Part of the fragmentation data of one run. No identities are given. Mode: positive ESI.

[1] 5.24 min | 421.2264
mass,rel. int.
98.9461,0.056
112.9635,0.141
130.9770,0.496
146.9585,0.464
148.9906,0.329
167.0020,0.166
171.0444,0.069
203.0240,0.105
205.0169,0.084
221.0376,0.200
240.9988,0.072
321.1340,0.513
322.1360,0.147
352.9292,0.059
419.1787,0.097
419.2698,0.073
421.2267,1.000

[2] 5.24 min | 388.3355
mass,rel. int.
88.0442,0.074
114.0648,0.100
132.0770,0.892
133.0800,0.067
150.0896,0.044
283.2501,1.000
284.2544,0.225
388.3383,0.144

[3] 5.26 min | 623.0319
mass,rel. int.
125.9661,0.043
289.9307,0.056
311.9366,0.040
331.9448,0.107
351.9512,0.071
353.9474,0.042
393.9632,0.217
413.9716,0.123
415.9682,0.116
455.9834,0.182
457.9784,0.057
475.9891,0.194
477.9852,0.358
540.0038,0.970
541.0057,0.089
558.0146,0.318
623.0316,1.000

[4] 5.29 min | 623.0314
mass,rel. int.
289.9315,0.065
329.9456,0.043
331.9442,0.102
351.9510,0.070
353.9464,0.041
393.9638,0.210
413.9706,0.163
415.9659,0.122
455.9825,0.197
457.9796,0.071
475.9894,0.195
477.9849,0.360
478.9818,0.044
540.0039,0.936
541.0083,0.096
558.0142,0.286
623.0317,1.000

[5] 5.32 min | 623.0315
mass,rel. int.
289.9323,0.060
290.9153,0.044
331.9436,0.111
351.9522,0.094
353.9451,0.046
393.9624,0.209
395.9597,0.040
413.9704,0.148
415.9673,0.123
455.9825,0.191
457.9794,0.055
475.9899,0.207
477.9861,0.351
540.0044,0.923
541.0067,0.109
558.0149,0.318
623.0317,1.000

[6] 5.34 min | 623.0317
mass,rel. int.
287.9355,0.044
289.9312,0.070
331.9438,0.109
333.9391,0.045
351.9504,0.084
353.9474,0.043
393.9631,0.237
395.9611,0.053
413.9715,0.130
415.9669,0.138
455.9833,0.214
457.9779,0.059
475.9891,0.213
477.9860,0.387
540.0041,0.934
541.0054,0.112
558.0143,0.331
623.0314,1.000

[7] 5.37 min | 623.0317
mass,rel. int.
289.9318,0.062
331.9448,0.118
333.9397,0.044
351.9511,0.087
353.9478,0.044
393.9629,0.221
395.9594,0.044
413.9713,0.146
415.9667,0.141
455.9835,0.198
457.9802,0.061
475.9897,0.244
477.9857,0.399
478.9820,0.044
540.0041,1.000
541.0068,0.084
558.0153,0.316
623.0319,0.991

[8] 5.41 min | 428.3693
mass,rel. int.
309.2683,1.000
310.2723,0.214
324.3167,0.041
428.3660,0.110

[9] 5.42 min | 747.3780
mass,rel. int.
153.0162,0.011
195.0668,0.017
211.0629,0.028
353.1481,0.013
489.2734,0.010
517.2754,0.017
518.2886,0.025
519.2858,0.010
520.2951,0.015
537.3037,0.036
568.2809,0.033
583.2534,0.015
584.2568,0.012
691.3149,0.029
692.3242,0.014
730.3727,0.026
731.3753,0.015
747.3776,1.000

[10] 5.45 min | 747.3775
mass,rel. int.
194.9837,0.010
195.0656,0.022
211.0601,0.030
353.1469,0.013
489.2772,0.017
517.2729,0.016
518.2825,0.019
519.2817,0.012
534.2803,0.015
535.2875,0.016
537.3042,0.036
568.2817,0.028
584.2523,0.011
691.3132,0.028
692.3229,0.012
730.3765,0.031
731.3801,0.010
747.3775,1.000

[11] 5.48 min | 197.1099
mass,rel. int.
70.0315,0.332
72.0470,0.100
98.0310,0.526
100.0469,0.144
124.0861,0.340
127.0591,0.063
141.1155,0.136
153.0437,0.134
154.0508,1.000
155.0553,0.066
169.1123,0.266
180.0807,0.054
197.1104,0.224

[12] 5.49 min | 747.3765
mass,rel. int.
194.9830,0.056
195.0659,0.046
211.0615,0.033
299.2579,0.032
509.1685,0.029
518.2853,0.048
537.2892,0.043
691.3248,0.054
731.3771,0.033
747.3782,1.000

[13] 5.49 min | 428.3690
mass,rel. int.
309.2677,1.000
310.2734,0.195
311.2790,0.076
428.3678,0.098

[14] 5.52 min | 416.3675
mass,rel. int.
283.2507,0.515
284.2538,0.132
297.2672,1.000
298.2721,0.269
416.3656,0.128

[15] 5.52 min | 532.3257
mass,rel. int.
102.0626,0.163
229.1393,0.048
276.2141,0.047
311.2843,1.000
312.2885,0.228
408.3362,0.079
529.3406,0.085
532.3251,0.199

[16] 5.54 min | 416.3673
mass,rel. int.
283.2510,0.714
284.2548,0.146
297.2678,1.000
298.2719,0.223
416.3671,0.111

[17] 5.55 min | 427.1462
mass,rel. int.
171.0406,0.839
309.2647,1.000
310.2722,0.217
311.2773,0.260

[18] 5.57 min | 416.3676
mass,rel. int.
283.2508,1.000
284.2527,0.150
297.2672,0.346
298.2721,0.104
416.3719,0.065

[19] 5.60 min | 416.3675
mass,rel. int.
119.0582,0.088
132.0768,0.187
283.2509,1.000
284.2547,0.324
297.2672,0.173
311.2849,0.193
312.2849,0.094
416.3652,0.194

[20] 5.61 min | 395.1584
mass,rel. int.
395.1589,1.000

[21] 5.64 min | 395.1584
mass,rel. int.
110.0449,0.020
395.1572,1.000

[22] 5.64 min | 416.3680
mass,rel. int.
114.0640,0.097
132.0772,0.735
133.0811,0.050
150.0881,0.052
283.2502,0.060
311.2841,1.000
312.2872,0.314
416.3685,0.219

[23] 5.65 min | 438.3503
mass,rel. int.
132.0769,0.582
133.0795,0.096
395.1581,1.000
396.1618,0.268
397.1572,0.065
398.1581,0.046
413.1715,0.051
438.3503,0.813

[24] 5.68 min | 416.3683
mass,rel. int.
114.0659,0.046
132.0771,0.773
133.0818,0.081
150.0897,0.058
283.2514,0.047
311.2836,1.000
312.2873,0.242
416.3682,0.259

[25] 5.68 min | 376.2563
mass,rel. int.
86.0293,0.221
98.0305,0.049
117.0430,0.145
119.0588,0.521
120.0638,0.085
131.0604,0.072
145.0775,1.000
146.0816,0.106
157.0753,0.056
159.0945,0.678
160.1001,0.092
185.1124,0.182
195.0631,0.054
270.1744,0.071
374.1776,0.042
376.2561,0.281

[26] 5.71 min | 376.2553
mass,rel. int.
86.0300,0.112
91.0257,0.056
117.0431,0.342
119.0591,0.566
120.0619,0.101
131.0607,0.266
143.0610,0.063
145.0777,1.000
146.0808,0.135
159.0950,0.655
160.0984,0.057
171.0952,0.045
185.1145,0.058
376.2544,0.123

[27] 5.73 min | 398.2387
mass,rel. int.
283.2498,0.023
340.3452,0.029
398.2381,1.000

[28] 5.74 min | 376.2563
mass,rel. int.
86.0290,0.250
117.0424,0.124
118.0499,0.070
119.0588,0.971
120.0629,0.074
129.0451,0.046
130.9754,0.070
131.0617,0.154
143.0632,0.049
145.0774,1.000
146.0810,0.097
157.0795,0.070
159.0953,0.351
160.0996,0.054
185.1114,0.076
343.1619,0.043
358.1907,0.055
376.2557,0.133

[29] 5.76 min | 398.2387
mass,rel. int.
174.9972,0.071
283.2533,0.082
340.3615,0.069
396.2109,0.064
398.2379,1.000

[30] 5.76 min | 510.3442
mass,rel. int.
81.0375,0.042
234.0529,0.344
235.0600,0.058
236.0553,0.042
244.0684,0.042
252.0619,0.067
256.2475,0.068
283.2498,0.072
311.2837,1.000
312.2871,0.190
327.1301,0.123
355.3078,0.051
508.3068,0.043

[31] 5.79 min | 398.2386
mass,rel. int.
89.0293,0.084
283.2600,0.084
311.2827,0.402
312.2812,0.085
340.3388,0.081
398.2392,1.000

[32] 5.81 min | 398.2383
mass,rel. int.
119.0593,0.131
311.2831,0.642
312.2886,0.130
398.2378,1.000

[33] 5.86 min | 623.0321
mass,rel. int.
125.9660,0.048
289.9319,0.071
290.9143,0.043
291.9262,0.042
331.9440,0.111
351.9505,0.071
353.9465,0.047
393.9640,0.235
413.9713,0.154
415.9661,0.137
455.9821,0.215
457.9775,0.070
475.9913,0.195
477.9858,0.345
540.0040,1.000
541.0070,0.087
558.0155,0.303
623.0317,0.893

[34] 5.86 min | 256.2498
mass,rel. int.
69.0356,0.012
74.0263,0.023
83.0554,0.012
85.0693,0.010
88.0459,0.056
97.0364,0.019
100.0488,0.010
102.0626,0.107
107.0565,0.010
116.0795,0.045
130.0970,0.040
144.1149,0.041
158.1331,0.013
172.1492,0.028
186.1701,0.010
200.1824,0.010
214.2007,0.020
256.2494,1.000

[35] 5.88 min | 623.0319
mass,rel. int.
289.9313,0.077
290.9154,0.046
329.9498,0.050
331.9444,0.109
333.9399,0.044
351.9515,0.083
393.9641,0.257
395.9596,0.047
413.9710,0.144
415.9662,0.144
455.9833,0.199
457.9783,0.064
475.9907,0.205
477.9848,0.356
540.0035,1.000
541.0051,0.096
558.0153,0.319
623.0313,0.966

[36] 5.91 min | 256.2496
mass,rel. int.
74.0268,0.035
88.0453,0.070
95.0573,0.019
97.0696,0.013
100.0462,0.022
102.0622,0.133
116.0804,0.053
130.9770,0.022
144.1139,0.040
155.0373,0.012
158.1335,0.021
200.1815,0.012
212.2186,0.019
229.0483,0.016
256.2495,1.000

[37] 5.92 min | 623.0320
mass,rel. int.
269.9241,0.043
289.9328,0.069
290.9159,0.048
331.9432,0.105
351.9523,0.092
353.9456,0.053
393.9642,0.254
413.9704,0.124
415.9669,0.141
455.9827,0.201
457.9794,0.051
475.9893,0.198
477.9858,0.380
540.0035,0.958
541.0060,0.090
558.0149,0.327
623.0317,1.000

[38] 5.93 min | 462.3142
mass,rel. int.
333.1619,0.015
350.1867,0.170
351.1844,0.031
352.1986,0.018
462.3146,1.000

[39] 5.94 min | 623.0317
mass,rel. int.
289.9310,0.060
329.9466,0.041
331.9436,0.091
351.9513,0.087
353.9461,0.048
393.9635,0.212
413.9713,0.119
415.9656,0.125
455.9829,0.183
457.9774,0.070
475.9906,0.213
477.9847,0.355
540.0039,1.000
541.0054,0.094
558.0145,0.328
623.0317,0.947

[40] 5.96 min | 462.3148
mass,rel. int.
154.0641,0.011
220.0366,0.011
299.0490,0.012
333.1575,0.011
350.1853,0.175
351.1873,0.038
352.2039,0.023
462.3142,1.000

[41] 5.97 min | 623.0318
mass,rel. int.
289.9313,0.053
290.9153,0.046
331.9451,0.105
351.9530,0.066
353.9483,0.051
393.9641,0.222
413.9715,0.143
415.9666,0.121
455.9837,0.188
457.9799,0.055
475.9902,0.199
477.9853,0.398
540.0045,0.933
541.0062,0.093
558.0164,0.324
623.0319,1.000

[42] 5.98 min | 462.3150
mass,rel. int.
220.0392,0.009
299.0466,0.013
333.1595,0.016
350.1845,0.104
351.1886,0.048
352.1985,0.013
381.2916,0.011
459.3543,0.010
462.3140,1.000

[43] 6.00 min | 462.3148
mass,rel. int.
115.0092,0.015
171.1186,0.019
223.0475,0.015
299.0482,0.016
350.1833,0.125
351.1873,0.023
352.1926,0.017
381.2881,0.018
459.3509,0.017
462.3138,1.000

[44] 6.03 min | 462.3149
mass,rel. int.
225.0300,0.021
350.1859,0.111
417.1949,0.022
459.3053,0.045
459.3474,0.040
460.3007,0.041
460.3506,0.029
462.3142,1.000

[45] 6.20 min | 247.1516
mass,rel. int.
98.0317,0.042
107.0335,0.083
120.0538,0.182
124.0608,1.000
148.0631,0.101
154.0514,0.085
165.0939,0.072

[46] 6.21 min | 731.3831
mass,rel. int.
194.9845,0.052
195.0669,0.018
211.0598,0.015
520.2992,0.067
521.3009,0.026
522.2953,0.006
537.3017,0.010
561.4482,0.012
567.2557,0.006
644.0099,0.011
658.3166,0.011
675.3177,0.037
676.3223,0.023
677.3127,0.008
714.3792,0.067
715.3817,0.031
716.3910,0.016
731.3814,1.000

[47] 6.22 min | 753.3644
mass,rel. int.
194.9841,0.010
198.9590,0.016
250.1597,0.006
360.1779,0.011
423.1836,0.006
437.1906,0.005
523.4622,0.006
558.2836,0.012
559.2831,0.006
751.4398,0.008
751.4919,0.006
753.3627,1.000

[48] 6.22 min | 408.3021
mass,rel. int.
80.9872,0.142
93.9964,0.230
108.0142,0.113
122.0311,0.057
136.0479,0.086
150.0665,0.194
153.0801,0.049
164.0830,0.186
178.1013,0.237
192.1163,0.143
206.1323,0.235
236.1502,0.061
248.1468,0.079
250.1629,1.000
251.1649,0.211
266.1594,0.274
351.1671,0.048
360.3138,0.055

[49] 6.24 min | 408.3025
mass,rel. int.
80.9863,0.186
93.9971,0.376
108.0145,0.129
122.0318,0.110
136.0480,0.161
150.0670,0.164
164.0814,0.248
178.1002,0.473
179.1042,0.076
192.1193,0.187
206.0967,0.059
206.1356,0.223
221.1615,0.073
250.0735,0.105
250.1624,1.000
251.1683,0.151
266.1626,0.088
406.2274,0.066

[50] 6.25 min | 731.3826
mass,rel. int.
194.9840,0.065
195.0681,0.019
195.9867,0.007
211.0655,0.015
341.2619,0.014
520.2989,0.069
521.2998,0.015
522.2982,0.010
559.4702,0.008
561.4506,0.009
562.4531,0.008
644.0089,0.017
658.3137,0.009
675.3119,0.028
676.3175,0.027
714.3755,0.075
715.3865,0.025
731.3809,1.000

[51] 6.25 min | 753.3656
mass,rel. int.
194.9834,0.012
198.9567,0.018
250.1631,0.011
558.2740,0.021
751.4393,0.012
753.3649,1.000

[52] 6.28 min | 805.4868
mass,rel. int.
283.0068,1.000
284.0113,0.059
523.4680,0.173
524.4727,0.076
805.4878,0.141

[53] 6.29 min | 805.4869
mass,rel. int.
283.0067,1.000
284.0096,0.079
523.4706,0.205
524.4752,0.069
805.4880,0.158

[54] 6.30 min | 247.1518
mass,rel. int.
107.0329,0.133
109.0748,0.041
120.0536,0.158
124.0612,1.000
125.0648,0.068
148.0633,0.213
153.0437,0.047
154.0526,0.158
165.0913,0.080
189.0934,0.045

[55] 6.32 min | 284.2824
mass,rel. int.
71.0168,0.007
83.0532,0.017
88.0445,0.092
89.0465,0.009
97.0360,0.016
102.0628,0.101
107.0564,0.008
112.0935,0.007
114.0641,0.008
116.0801,0.030
121.0740,0.007
123.0905,0.008
130.0967,0.016
144.1156,0.018
158.1313,0.012
172.1479,0.011
282.2055,0.009
284.2823,1.000

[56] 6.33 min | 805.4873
mass,rel. int.
283.0064,1.000
284.0085,0.076
523.4704,0.198
524.4741,0.063
805.4858,0.158

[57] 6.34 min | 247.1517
mass,rel. int.
83.0283,0.062
98.0310,0.077
107.0337,0.100
120.0549,0.114
124.0612,1.000
148.0634,0.292
154.0506,0.156
165.0929,0.109

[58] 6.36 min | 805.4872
mass,rel. int.
283.0065,1.000
284.0103,0.052
523.4695,0.186
524.4698,0.071
805.4874,0.147

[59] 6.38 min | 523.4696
mass,rel. int.
71.0518,0.053
81.0370,0.130
83.0548,0.124
85.0709,0.068
95.0559,0.176
96.0578,0.041
97.0701,0.041
109.0723,0.113
111.0882,0.066
123.0903,0.188
137.1083,0.090
138.1115,0.043
151.1259,0.046
207.1923,0.139
283.2506,0.045
521.4551,0.042
523.4691,1.000

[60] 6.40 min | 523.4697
mass,rel. int.
81.0385,0.175
83.0531,0.061
85.0691,0.182
95.0555,0.323
96.0583,0.056
97.0719,0.071
109.0737,0.350
111.0894,0.076
123.0909,0.218
124.0953,0.054
125.1081,0.103
137.1082,0.195
151.1247,0.109
207.1892,0.056
225.2066,0.090
521.2258,0.085
521.4540,0.105
523.4689,1.000

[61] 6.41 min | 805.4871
mass,rel. int.
283.0070,1.000
284.0097,0.063
523.4705,0.200
524.4731,0.081
805.4903,0.154

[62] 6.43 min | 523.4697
mass,rel. int.
71.0527,0.072
81.0373,0.189
83.0547,0.128
85.0697,0.157
95.0565,0.363
97.0710,0.183
109.0721,0.380
111.0890,0.077
123.0917,0.229
137.1087,0.165
151.1244,0.090
165.1435,0.059
171.0422,0.073
207.1931,0.145
283.2513,0.164
521.2379,0.101
521.4526,0.055
523.4702,1.000

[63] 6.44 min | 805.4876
mass,rel. int.
283.0067,1.000
284.0098,0.067
523.4697,0.226
524.4719,0.084
805.4858,0.166

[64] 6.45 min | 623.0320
mass,rel. int.
269.9249,0.049
289.9312,0.060
291.9271,0.043
331.9445,0.101
351.9507,0.072
373.9604,0.048
393.9643,0.234
395.9572,0.049
413.9708,0.147
415.9658,0.136
455.9833,0.199
457.9790,0.059
475.9908,0.211
477.9869,0.347
540.0040,1.000
541.0047,0.093
558.0157,0.323
623.0317,0.888

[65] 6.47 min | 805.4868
mass,rel. int.
283.0063,1.000
284.0091,0.070
523.4695,0.173
524.4735,0.081
805.4882,0.141

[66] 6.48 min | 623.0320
mass,rel. int.
287.9344,0.042
289.9316,0.061
331.9442,0.123
351.9504,0.087
353.9477,0.043
373.9579,0.041
393.9643,0.236
395.9601,0.041
413.9705,0.126
415.9663,0.153
455.9831,0.192
457.9786,0.056
475.9899,0.217
477.9856,0.364
540.0042,1.000
541.0072,0.095
558.0159,0.311
623.0312,0.956

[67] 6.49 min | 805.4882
mass,rel. int.
283.0067,1.000
284.0094,0.057
523.4692,0.204
524.4735,0.080
805.4866,0.161

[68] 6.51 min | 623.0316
mass,rel. int.
125.9657,0.043
269.9236,0.046
289.9311,0.066
290.9156,0.049
331.9444,0.113
333.9408,0.044
351.9518,0.091
393.9644,0.229
413.9710,0.143
415.9680,0.135
455.9832,0.205
457.9805,0.058
475.9906,0.212
477.9856,0.404
540.0041,0.966
541.0068,0.091
558.0152,0.312
623.0316,1.000

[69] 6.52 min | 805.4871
mass,rel. int.
283.0067,1.000
284.0099,0.065
523.4699,0.194
524.4726,0.088
805.4866,0.152

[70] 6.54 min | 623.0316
mass,rel. int.
125.9659,0.043
289.9319,0.080
331.9446,0.104
333.9394,0.042
351.9520,0.095
373.9561,0.055
393.9644,0.212
395.9612,0.044
413.9708,0.157
415.9665,0.143
455.9831,0.219
457.9795,0.073
475.9894,0.226
477.9859,0.395
540.0038,1.000
541.0061,0.098
558.0157,0.318
623.0316,0.893

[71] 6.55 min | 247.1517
mass,rel. int.
107.0304,0.086
120.0566,0.137
124.0611,1.000
125.0648,0.123
148.0635,0.286
154.0508,0.099
165.0928,0.167
189.0952,0.047

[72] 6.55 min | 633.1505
mass,rel. int.
223.0491,0.020
224.0450,0.012
225.0423,0.010
284.9991,0.017
286.0001,0.009
286.9951,0.026
299.0531,0.026
300.0506,0.014
301.0475,0.020
355.0633,0.021
356.0630,0.024
357.0569,0.059
358.0572,0.013
360.0215,0.013
361.0186,0.010
371.0932,0.014
373.0927,0.010
633.1497,1.000

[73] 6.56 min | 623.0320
mass,rel. int.
269.9233,0.047
289.9323,0.066
290.9163,0.049
331.9447,0.121
333.9394,0.045
351.9524,0.095
353.9471,0.057
393.9631,0.239
413.9713,0.143
415.9664,0.148
455.9826,0.201
457.9791,0.056
475.9889,0.258
477.9844,0.353
540.0042,1.000
541.0054,0.095
558.0148,0.315
623.0319,0.978

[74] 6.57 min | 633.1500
mass,rel. int.
167.0352,0.009
194.9845,0.011
223.0471,0.039
224.0473,0.018
225.0303,0.023
284.9944,0.018
286.9936,0.011
287.9933,0.010
299.0523,0.017
300.0517,0.020
301.0490,0.020
355.0618,0.040
356.0628,0.021
357.0596,0.066
358.0569,0.018
359.0204,0.010
361.0184,0.018
633.1498,1.000

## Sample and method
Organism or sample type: Staphylococcus sp.
MS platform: impact HD
Medium: TSB
Material: culture extract of skin isolate
Extract: SPE HLB, 100% MeOH elution
Setting: human skin isolate
Data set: Human Skin Microbiome Isolates
